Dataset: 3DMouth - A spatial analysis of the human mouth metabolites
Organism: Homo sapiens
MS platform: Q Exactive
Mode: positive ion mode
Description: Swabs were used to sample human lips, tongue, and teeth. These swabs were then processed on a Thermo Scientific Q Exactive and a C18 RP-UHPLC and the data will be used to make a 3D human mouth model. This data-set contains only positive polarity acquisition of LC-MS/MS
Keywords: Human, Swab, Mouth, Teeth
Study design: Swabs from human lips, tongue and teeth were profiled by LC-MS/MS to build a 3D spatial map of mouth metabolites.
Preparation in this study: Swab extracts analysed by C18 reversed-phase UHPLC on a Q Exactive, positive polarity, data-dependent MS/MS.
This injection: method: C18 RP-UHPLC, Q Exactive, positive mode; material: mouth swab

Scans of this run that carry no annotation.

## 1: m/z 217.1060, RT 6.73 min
- 80.949 3
- 83.050 14
- 83.087 2
- 85.066 5
- 89.061 7
- 101.061 9
- 107.087 2
- 111.044 41
- 111.081 2
- 123.025 2
- 127.077 2
- 129.055 18
- 130.033 3
- 141.001 2
- 153.938 2
- 154.944 2
- 155.070 76
- 156.075 7
- 157.102 2
- 172.955 4
- 173.081 55
- 174.085 5
- 190.955 2
- 199.099 7
- 203.144 2
- 217.105 100

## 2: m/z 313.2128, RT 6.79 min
- 81.071 1
- 91.055 56
- 92.059 4
- 95.086 1
- 133.102 1
- 149.025 22
- 149.062 6
- 218.870 1
- 268.101 1
- 269.195 1
- 279.235 1
- 297.189 2
- 308.902 2
- 313.213 100

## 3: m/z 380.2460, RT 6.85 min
- 80.948 16
- 195.125 2
- 321.210 34
- 322.219 9
- 339.184 6
- 339.220 100
- 340.224 22
- 345.243 7
- 357.231 61
- 358.234 17
- 375.241 10

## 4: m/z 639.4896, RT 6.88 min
- 321.209 27
- 322.219 6
- 339.181 5
- 339.220 100
- 340.223 23
- 357.231 65
- 358.234 17
- 375.249 8
- 639.490 28

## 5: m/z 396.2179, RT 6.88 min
- 89.061 3
- 121.066 3
- 170.997 3
- 173.013 5
- 174.992 14
- 185.012 8
- 189.009 21
- 201.044 3
- 203.022 7
- 215.061 5
- 225.912 3
- 271.086 9
- 285.103 10
- 299.120 10
- 321.214 4
- 333.154 3
- 335.166 32
- 336.177 4
- 337.182 100
- 338.192 25
- 339.187 9
- 339.226 14
- 353.185 3
- 355.192 84
- 356.195 25
- 357.197 4
- 357.236 5
- 373.196 10

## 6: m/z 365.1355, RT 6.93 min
- 100.996 3
- 198.830 4
- 213.187 3
- 225.179 3
- 243.103 4
- 257.228 5
- 303.236 6
- 305.248 4
- 323.200 5
- 323.260 6
- 324.259 4
- 325.219 40
- 341.259 19
- 342.262 5
- 343.256 5
- 359.266 5
- 360.273 7
- 361.264 4
- 365.135 100

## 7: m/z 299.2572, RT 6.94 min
- 81.070 67
- 83.086 77
- 85.066 21
- 93.070 13
- 95.086 100
- 97.102 94
- 99.081 29
- 107.086 19
- 109.101 81
- 111.117 46
- 119.086 13
- 121.101 19
- 123.117 36
- 133.101 50
- 135.118 22
- 137.134 20
- 147.119 24
- 149.134 23
- 161.132 15
- 163.148 16
- 173.132 46
- 175.150 14
- 235.241 15
- 245.226 25
- 255.214 13
- 263.236 38
- 281.247 16
- 299.257 56

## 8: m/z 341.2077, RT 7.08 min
- 80.949 4
- 81.071 2
- 95.087 2
- 105.035 15
- 147.119 2
- 163.078 18
- 226.799 2
- 297.068 4
- 301.109 6
- 301.141 100
- 302.145 15

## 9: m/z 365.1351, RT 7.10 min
- 121.102 3
- 149.025 7
- 303.237 9
- 325.215 29
- 365.136 100

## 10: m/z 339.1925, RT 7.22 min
- 81.071 4
- 83.087 4
- 95.086 7
- 97.102 4
- 109.102 5
- 149.134 3
- 163.990 3
- 179.172 3
- 298.278 5
- 299.201 3
- 339.192 100

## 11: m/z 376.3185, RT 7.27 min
- 89.061 5
- 107.051 2
- 319.322 2
- 330.245 2
- 337.209 6
- 355.221 13
- 376.318 100

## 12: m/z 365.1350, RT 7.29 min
- 78.918 3
- 146.122 3
- 218.142 4
- 272.751 4
- 303.237 4
- 325.213 64
- 337.206 4
- 365.136 100

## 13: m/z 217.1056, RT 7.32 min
- 80.949 7
- 81.071 3
- 83.050 9
- 85.066 2
- 87.045 2
- 89.061 3
- 90.978 2
- 101.061 9
- 107.087 2
- 109.103 2
- 111.044 38
- 112.048 3
- 127.077 3
- 129.056 16
- 130.034 3
- 135.117 2
- 153.938 2
- 155.070 72
- 156.075 8
- 167.008 2
- 173.081 53
- 174.086 3
- 199.099 7
- 217.106 100

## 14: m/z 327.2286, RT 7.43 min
- 95.087 1
- 97.102 1
- 287.241 1
- 327.229 100

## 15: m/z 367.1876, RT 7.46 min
- 116.972 11
- 116.986 8
- 145.018 6
- 157.018 5
- 158.997 8
- 173.011 16
- 174.992 23
- 175.007 5
- 176.988 8
- 177.008 13
- 181.055 6
- 185.013 5
- 187.029 6
- 189.006 21
- 191.024 5
- 203.025 5
- 301.146 7
- 303.147 30
- 303.185 5
- 305.147 10
- 321.157 33
- 322.167 5
- 323.153 10
- 327.194 6
- 327.229 100
- 328.232 13
- 339.167 15
- 341.169 5

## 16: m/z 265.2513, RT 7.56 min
- 79.056 14
- 81.070 82
- 83.086 74
- 85.103 24
- 93.070 42
- 95.086 100
- 97.102 62
- 98.984 30
- 107.086 35
- 109.101 77
- 111.118 31
- 121.101 40
- 123.117 31
- 131.035 21
- 135.118 54
- 137.134 21
- 138.129 19
- 149.133 38
- 152.143 23
- 163.150 17
- 166.161 25
- 180.177 19
- 194.193 18
- 208.209 14
- 220.906 71
- 225.131 13
- 247.242 48
- 248.248 12

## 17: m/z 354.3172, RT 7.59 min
- 75.027 7
- 77.006 6
- 79.022 21
- 81.071 6
- 83.087 6
- 91.058 5
- 93.038 31
- 95.017 61
- 95.087 8
- 97.103 13
- 117.075 34
- 121.069 5
- 131.091 34
- 135.085 6
- 145.106 5
- 214.876 5
- 218.872 11
- 308.906 100
- 309.225 14
- 309.907 19
- 313.219 6
- 313.297 16
- 314.300 5
- 315.236 16
- 326.916 17
- 331.309 35
- 331.922 13
- 338.347 5

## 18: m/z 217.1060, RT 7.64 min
- 80.949 7
- 83.046 2
- 83.051 12
- 83.087 2
- 89.025 2
- 89.061 4
- 93.100 2
- 95.087 3
- 101.061 9
- 105.122 2
- 110.073 2
- 111.044 40
- 121.102 2
- 123.025 3
- 129.055 13
- 130.033 3
- 135.118 2
- 135.960 2
- 136.087 2
- 141.001 2
- 153.938 4
- 155.070 69
- 156.075 7
- 161.133 2
- 173.083 62
- 174.086 3
- 199.098 4
- 217.109 100

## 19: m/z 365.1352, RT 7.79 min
- 87.965 4
- 89.061 6
- 109.102 6
- 110.075 4
- 132.028 4
- 138.047 4
- 149.134 4
- 151.098 15
- 155.072 4
- 184.891 5
- 216.139 4
- 264.798 5
- 312.236 5
- 325.220 24
- 365.135 100

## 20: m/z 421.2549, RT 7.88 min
- 89.061 7
- 90.978 6
- 94.887 5
- 101.072 5
- 127.114 21
- 171.140 48
- 172.144 10
- 232.752 5
- 375.249 54
- 376.256 14
- 421.256 100

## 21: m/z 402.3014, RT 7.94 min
- 89.061 2
- 105.071 3
- 115.862 2
- 129.020 11
- 133.065 63
- 134.069 4
- 140.070 2
- 141.091 17
- 157.014 3
- 171.140 54
- 185.083 5
- 189.128 24
- 245.193 4
- 255.140 3
- 273.148 100
- 274.156 26
- 285.969 2
- 329.211 50
- 330.182 2
- 330.220 12

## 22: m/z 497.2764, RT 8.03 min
- 90.978 4
- 102.915 3
- 123.900 3
- 219.077 4
- 222.957 3
- 251.175 3
- 325.293 4
- 370.097 3
- 397.766 4
- 441.226 19
- 442.227 4
- 497.279 100

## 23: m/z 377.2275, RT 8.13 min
- 89.061 5
- 94.121 4
- 100.077 25
- 106.882 4
- 109.102 6
- 133.974 4
- 156.140 100
- 157.144 8
- 183.977 5
- 184.891 6
- 226.053 4
- 311.317 4
- 331.264 8
- 356.330 5

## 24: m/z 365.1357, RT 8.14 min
- 81.071 6
- 87.012 4
- 95.087 7
- 110.058 4
- 184.892 24
- 243.105 5
- 252.277 4
- 319.342 4
- 325.215 13
- 365.136 100

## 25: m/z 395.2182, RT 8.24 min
- 116.972 39
- 116.986 23
- 131.000 16
- 145.016 24
- 158.995 32
- 173.011 52
- 174.992 79
- 175.008 18
- 176.989 18
- 177.006 52
- 185.011 20
- 187.029 19
- 189.006 82
- 191.003 22
- 191.024 19
- 195.068 14
- 199.029 19
- 203.021 33
- 209.087 13
- 313.167 25
- 331.177 100
- 332.181 24
- 333.173 32
- 349.194 88
- 349.241 23
- 350.197 18
- 351.184 32
- 367.199 36

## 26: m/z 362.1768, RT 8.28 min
- 89.061 4
- 90.978 8
- 95.087 3
- 102.950 2
- 107.052 3
- 107.058 13
- 149.025 8
- 150.823 2
- 158.965 4
- 184.891 2
- 321.155 11
- 321.246 9
- 323.168 5
- 333.253 3
- 339.162 100
- 340.164 38
- 341.168 4
- 351.131 3
- 353.147 2

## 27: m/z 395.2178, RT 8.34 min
- 111.082 56
- 116.972 41
- 116.986 21
- 131.000 28
- 145.018 27
- 158.997 26
- 173.010 67
- 174.990 92
- 176.988 24
- 177.006 52
- 181.055 18
- 185.014 29
- 187.029 23
- 189.006 87
- 191.004 29
- 191.024 23
- 195.070 19
- 203.022 27
- 209.086 20
- 313.168 28
- 331.177 100
- 332.182 26
- 333.179 40
- 349.194 95
- 349.241 23
- 350.197 24
- 351.191 23
- 367.200 32

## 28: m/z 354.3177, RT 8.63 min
- 75.027 17
- 77.007 14
- 79.022 47
- 81.002 9
- 83.087 9
- 85.077 14
- 93.037 66
- 95.016 100
- 97.103 10
- 107.054 12
- 111.118 5
- 117.073 58
- 131.090 52
- 132.093 4
- 135.085 11
- 145.106 8
- 147.086 8
- 149.101 9
- 218.869 16
- 258.867 5
- 308.899 70
- 309.900 16
- 313.298 28
- 314.301 9
- 326.916 10
- 331.302 44
- 331.922 10
- 332.305 15

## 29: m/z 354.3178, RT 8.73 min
- 75.027 20
- 77.007 14
- 79.022 50
- 81.071 4
- 83.087 8
- 85.077 4
- 93.037 59
- 95.016 100
- 97.102 7
- 107.054 13
- 111.118 5
- 117.073 48
- 131.089 51
- 145.106 4
- 147.086 9
- 149.100 7
- 214.876 4
- 218.872 10
- 276.879 9
- 308.900 63
- 309.906 16
- 313.292 34
- 314.301 10
- 326.916 11
- 331.302 47
- 331.921 10
- 332.306 15
- 332.921 4

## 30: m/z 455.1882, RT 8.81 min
- 184.891 1
- 455.188 100

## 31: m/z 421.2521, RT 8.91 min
- 145.017 2
- 158.997 6
- 173.013 9
- 174.992 9
- 177.006 9
- 187.029 6
- 189.006 15
- 191.024 5
- 203.024 5
- 335.167 16
- 336.176 4
- 337.182 26
- 338.184 8
- 339.197 18
- 340.208 4
- 341.205 7
- 353.184 6
- 355.192 22
- 356.204 4
- 357.208 100
- 358.211 30
- 359.209 24
- 375.218 46
- 376.221 15
- 377.220 16
- 393.237 4
- 395.237 6
- 421.256 7

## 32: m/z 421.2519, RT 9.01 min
- 173.013 7
- 174.990 11
- 177.008 7
- 185.013 2
- 187.027 3
- 189.006 13
- 191.024 5
- 195.070 3
- 199.028 2
- 203.025 6
- 335.166 19
- 336.179 6
- 337.182 23
- 338.188 3
- 339.197 16
- 340.204 3
- 341.204 8
- 353.183 8
- 355.199 23
- 356.200 4
- 357.208 100
- 358.211 27
- 359.209 23
- 375.218 48
- 376.221 14
- 377.220 15
- 393.238 5
- 421.251 7

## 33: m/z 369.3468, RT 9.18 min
- 83.087 3
- 85.077 100
- 86.080 3
- 95.087 2
- 99.044 34
- 101.061 14
- 107.968 2
- 110.073 4
- 111.046 11
- 111.093 4
- 112.088 5
- 126.104 2
- 127.041 84
- 128.044 10
- 129.046 4
- 129.056 25
- 136.088 2
- 145.049 17
- 147.065 34
- 151.099 4
- 184.892 8
- 325.183 2
- 325.218 9
- 327.233 5
- 328.232 14
- 353.348 7

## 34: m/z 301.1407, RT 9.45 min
- 85.077 75
- 97.077 81
- 109.077 76
- 109.102 35
- 110.073 100
- 111.081 45
- 111.093 78
- 112.088 89
- 124.088 45
- 136.089 94
- 137.083 38
- 138.104 35
- 149.084 42
- 150.104 39
- 151.100 82
- 161.083 34
- 163.099 43
- 165.116 79
- 175.100 37
- 177.115 65
- 178.111 37
- 191.131 40
- 215.108 38
- 217.124 31
- 218.143 35
- 257.155 32
- 259.171 41
- 285.225 75

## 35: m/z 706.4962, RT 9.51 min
- 89.061 2
- 327.077 8
- 383.140 28
- 384.151 6
- 439.202 54
- 440.206 12
- 495.199 4
- 495.265 100
- 496.269 32
- 497.277 2
- 551.328 49
- 552.331 19
- 553.343 2
- 607.391 47
- 608.392 18
- 663.453 35
- 664.455 15

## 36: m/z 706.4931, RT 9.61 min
- 327.078 10
- 383.140 29
- 384.143 7
- 439.203 56
- 440.205 14
- 495.163 3
- 495.265 100
- 496.269 32
- 497.282 3
- 551.328 46
- 552.331 16
- 553.344 3
- 607.390 42
- 608.393 18
- 609.412 2
- 663.453 28
- 664.456 18
- 665.478 2

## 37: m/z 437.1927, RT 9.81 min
- 79.888 2
- 84.894 2
- 85.077 4
- 87.093 2
- 89.061 2
- 90.977 2
- 108.972 2
- 110.072 3
- 111.093 2
- 112.088 4
- 151.099 2
- 154.013 2
- 240.138 2
- 437.192 100

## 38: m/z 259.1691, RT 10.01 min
- 95.062 33
- 97.078 30
- 109.078 47
- 110.073 64
- 111.093 35
- 112.087 69
- 122.071 42
- 124.087 45
- 134.071 55
- 136.087 63
- 137.082 38
- 138.102 35
- 148.089 35
- 149.084 38
- 150.105 35
- 151.098 68
- 155.072 50
- 161.084 31
- 162.105 33
- 163.100 38
- 175.098 58
- 177.113 66
- 190.112 31
- 202.112 53
- 216.128 39
- 217.124 42
- 218.142 42
- 259.169 100

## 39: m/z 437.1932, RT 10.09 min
- 85.078 2
- 90.978 2
- 93.954 2
- 94.122 2
- 98.073 2
- 110.072 4
- 112.089 3
- 123.118 3
- 276.191 2
- 303.121 2
- 325.793 3
- 345.193 2
- 370.205 2
- 437.192 100

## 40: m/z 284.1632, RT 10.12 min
- 95.062 41
- 109.078 28
- 110.073 72
- 112.087 47
- 116.974 34
- 122.073 48
- 134.071 44
- 136.088 48
- 137.084 34
- 149.084 46
- 150.104 28
- 151.100 41
- 161.084 47
- 163.100 39
- 175.100 33
- 176.095 40
- 187.101 29
- 200.096 35
- 201.116 29
- 202.112 64
- 217.123 28
- 233.903 54
- 238.883 33
- 242.118 29
- 243.137 65
- 244.135 32
- 261.895 68
- 284.163 100

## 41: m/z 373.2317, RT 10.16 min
- 83.061 4
- 85.077 4
- 87.093 4
- 90.977 70
- 103.077 17
- 110.073 5
- 137.083 4
- 147.103 4
- 149.083 4
- 173.083 4
- 218.096 4
- 229.123 4
- 253.123 4
- 327.194 7
- 327.227 100
- 328.237 23
- 333.157 4
- 354.922 4

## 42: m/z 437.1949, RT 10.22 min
- 83.086 2
- 85.077 3
- 90.978 3
- 97.102 3
- 109.023 2
- 112.063 2
- 112.088 3
- 123.004 2
- 151.088 2
- 151.099 2
- 163.082 2
- 256.934 2
- 275.929 2
- 295.109 2
- 303.123 3
- 437.193 100

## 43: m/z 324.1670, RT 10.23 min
- 83.061 44
- 83.087 42
- 95.061 52
- 95.086 51
- 97.102 49
- 109.077 47
- 110.073 100
- 112.088 44
- 134.072 82
- 135.068 48
- 136.088 96
- 137.084 52
- 149.083 52
- 151.099 58
- 161.083 47
- 163.099 44
- 173.083 54
- 175.099 58
- 187.099 47
- 188.096 96
- 190.110 42
- 202.110 47
- 216.127 52
- 241.122 51
- 243.138 83
- 261.897 60
- 307.144 43
- 324.170 97

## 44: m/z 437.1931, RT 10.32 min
- 85.077 3
- 89.061 2
- 110.073 5
- 112.089 4
- 122.072 2
- 137.102 2
- 151.100 3
- 153.113 2
- 303.127 3
- 355.322 2
- 437.193 100

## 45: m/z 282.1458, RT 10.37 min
- 81.071 38
- 83.086 53
- 95.061 44
- 95.086 39
- 97.102 55
- 107.087 26
- 110.071 47
- 111.081 26
- 122.073 38
- 134.073 32
- 135.068 27
- 136.088 26
- 148.089 28
- 149.082 40
- 159.069 30
- 161.084 40
- 163.100 30
- 173.085 32
- 175.098 38
- 199.101 25
- 200.096 47
- 202.112 34
- 214.109 37
- 215.107 32
- 240.273 29
- 241.119 74
- 243.136 28
- 282.146 100

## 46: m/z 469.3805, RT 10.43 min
- 85.077 5
- 90.978 4
- 104.972 3
- 110.073 3
- 115.081 2
- 124.089 2
- 136.088 2
- 138.044 3
- 202.931 3
- 242.248 2
- 246.040 2
- 287.178 11
- 469.383 100

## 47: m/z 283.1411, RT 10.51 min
- 81.071 51
- 83.087 55
- 95.062 58
- 95.087 48
- 97.101 80
- 110.073 95
- 122.073 75
- 134.073 52
- 135.068 46
- 136.089 49
- 137.084 50
- 148.089 62
- 149.084 93
- 151.100 62
- 163.100 54
- 173.085 60
- 175.098 79
- 200.096 85
- 201.117 49
- 202.109 100
- 214.112 46
- 233.900 87
- 238.883 49
- 240.272 50
- 241.120 100
- 242.120 58
- 243.138 79
- 261.896 84

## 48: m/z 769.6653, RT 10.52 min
- 90.978 8
- 96.133 4
- 103.077 16
- 158.965 5
- 162.047 4
- 197.015 17
- 198.993 5
- 208.968 4
- 213.010 27
- 214.012 4
- 214.986 41
- 229.001 100
- 230.004 14
- 230.983 8
- 233.000 27
- 233.999 5
- 247.012 32
- 248.014 7
- 248.993 5
- 310.850 4
- 329.247 5
- 629.291 4
- 720.013 5
- 769.677 67

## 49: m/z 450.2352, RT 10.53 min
- 83.087 4
- 85.077 18
- 111.045 5
- 111.093 4
- 112.088 7
- 129.056 4
- 155.070 100
- 156.075 5
- 163.101 4
- 173.083 26
- 217.110 19
- 302.297 3
- 306.819 4
- 315.197 16
- 334.812 20
- 336.807 5
- 389.185 5
- 398.085 4
- 433.206 92
- 434.217 22

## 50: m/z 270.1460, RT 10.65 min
- 81.046 21
- 95.061 23
- 110.072 47
- 112.087 26
- 122.071 37
- 134.073 25
- 135.004 20
- 135.068 19
- 136.087 40
- 137.084 20
- 147.066 32
- 148.087 23
- 149.084 33
- 151.100 29
- 161.084 31
- 163.098 35
- 175.098 24
- 186.221 23
- 187.100 38
- 188.093 42
- 189.114 32
- 190.111 31
- 202.111 21
- 212.096 19
- 228.125 33
- 229.124 53
- 243.139 20
- 270.146 100

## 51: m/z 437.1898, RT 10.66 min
- 85.077 2
- 87.093 3
- 90.978 2
- 110.072 3
- 112.088 4
- 115.105 2
- 124.088 2
- 127.132 2
- 152.909 2
- 273.339 2
- 437.193 100
